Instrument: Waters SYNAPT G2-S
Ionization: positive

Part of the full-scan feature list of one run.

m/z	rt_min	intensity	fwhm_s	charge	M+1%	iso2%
787.556	10.72	8.8e2	9	1	49	-
626.978	10.72	3.7e2	5	-	-	-
419.320	10.72	3.6e2	9	-	-	-
920.752	10.72	3.1e2	7	-	-	-
618.563	10.72	2.5e2	7	-	-	-
335.126	10.72	2.3e2	17	-	-	-
743.530	10.74	1.2e3	11	1	71	-
455.351	10.74	6.1e2	6	-	-	-
458.275	10.74	5.8e2	21	-	-	-
914.743	10.74	5.3e2	12	-	-	-
833.241	10.74	4.6e2	56	-	-	-
815.574	10.74	3.3e2	17	-	-	-
815.612	10.74	3.1e2	13	-	-	-
451.329	10.74	2.9e2	16	-	-	-
705.512	10.75	5.6e2	13	-	-	-
607.471	10.75	4.6e2	7	-	-	-
675.517	10.75	3.6e2	44	-	-	-
790.575	10.75	2.7e2	7	-	-	-
689.568	10.75	2.5e2	6	-	-	-
701.520	10.75	2.2e2	12	-	-	-
769.598	10.75	2.2e2	15	-	-	-
693.499	10.75	2.0e2	16	-	-	-
418.266	10.78	4.4e2	14	-	-	-
539.363	10.78	4.3e2	13	-	-	-
717.474	10.78	3.9e2	9	-	-	-
579.423	10.78	3.9e2	11	-	-	-
944.705	10.78	3.7e2	18	-	-	-
414.270	10.78	3.5e2	22	-	-	-
758.574	10.78	3.5e2	11	-	-	-
451.173	10.78	3.4e2	30	-	-	-
637.471	10.78	3.2e2	10	-	-	-
540.446	10.78	3.2e2	9	-	-	-
381.111	10.78	3.1e2	24	-	-	-
1008.792	10.78	3.1e2	6	-	-	-
334.338	10.78	2.8e2	32	-	-	-
1000.771	10.78	2.1e2	12	-	-	-
600.519	10.80	5.4e2	14	-	-	-
931.728	10.80	4.9e2	17	-	-	-
677.519	10.80	4.7e2	7	-	-	-
689.533	10.80	4.1e2	45	-	-	-
712.607	10.80	3.7e2	17	-	-	-
957.761	10.80	3.4e2	10	-	-	-
745.521	10.80	2.8e2	8	-	-	-
179.064	10.80	2.8e2	28	-	-	-
740.580	10.82	1.2e3	10	1	22	-
743.524	10.82	1.0e3	15	-	-	-
605.479	10.82	7.5e2	9	1	39	-
638.485	10.82	6.0e2	59	-	-	-
720.526	10.82	5.7e2	12	-	-	-
593.422	10.82	5.5e2	26	-	-	-
717.493	10.82	5.3e2	13	-	-	-
677.475	10.82	2.9e2	8	-	-	-
700.574	10.83	6.1e2	18	1	51	-
325.213	10.83	4.4e2	76	-	-	-
682.503	10.83	4.3e2	6	-	-	-
865.684	10.83	4.3e2	19	-	-	-
550.414	10.83	4.1e2	20	-	-	-
670.558	10.83	4.0e2	29	-	-	-
599.416	10.83	3.9e2	20	-	-	-
337.104	10.83	3.3e2	12	-	-	-
369.351	10.83	3.0e2	23	-	-	-
649.482	10.83	3.0e2	18	-	-	-
545.460	10.83	2.6e2	7	-	-	-
290.075	10.83	2.4e2	5	-	-	-
705.539	10.85	7.5e2	10	-	-	-
661.466	10.85	6.2e2	9	-	-	-
622.450	10.85	5.6e2	11	-	-	-
814.595	10.85	5.6e2	7	-	-	-
700.523	10.85	5.5e2	8	-	-	-
656.504	10.85	5.1e2	17	-	-	-
459.282	10.85	4.2e2	17	-	-	-
908.701	10.85	4.2e2	11	-	-	-
789.611	10.85	4.1e2	14	-	-	-
1002.818	10.85	4.0e2	20	-	-	-
187.145	10.85	3.0e2	41	-	-	-
746.542	10.85	2.8e2	11	-	-	-
441.323	10.85	2.5e2	31	-	-	-
721.511	10.85	2.4e2	12	-	-	-
703.453	10.87	1.2e3	7	1	42	-
539.378	10.87	8.3e2	10	-	-	-
522.477	10.87	5.7e2	5	-	-	-
672.538	10.87	5.7e2	9	-	-	-
687.484	10.87	5.4e2	4	-	-	-
705.497	10.87	4.4e2	10	-	-	-
423.221	10.87	4.2e2	35	-	-	-
887.724	10.87	3.6e2	21	-	-	-
439.380	10.87	3.5e2	30	-	-	-
964.775	10.87	3.5e2	4	-	-	-
268.265	10.87	2.8e2	14	-	-	-
445.264	10.89	9.3e2	47	-	-	-
920.743	10.89	6.5e2	25	1	60	-
770.564	10.89	5.8e2	25	-	-	-
550.424	10.89	4.7e2	12	-	-	-
482.408	10.89	4.0e2	7	-	-	-
787.584	10.89	3.5e2	12	-	-	-
790.592	10.89	3.4e2	17	-	-	-
551.506	10.89	3.2e2	44	-	-	-
758.565	10.89	3.1e2	26	-	-	-
601.522	10.89	2.8e2	19	-	-	-
421.353	10.89	2.7e2	18	-	-	-
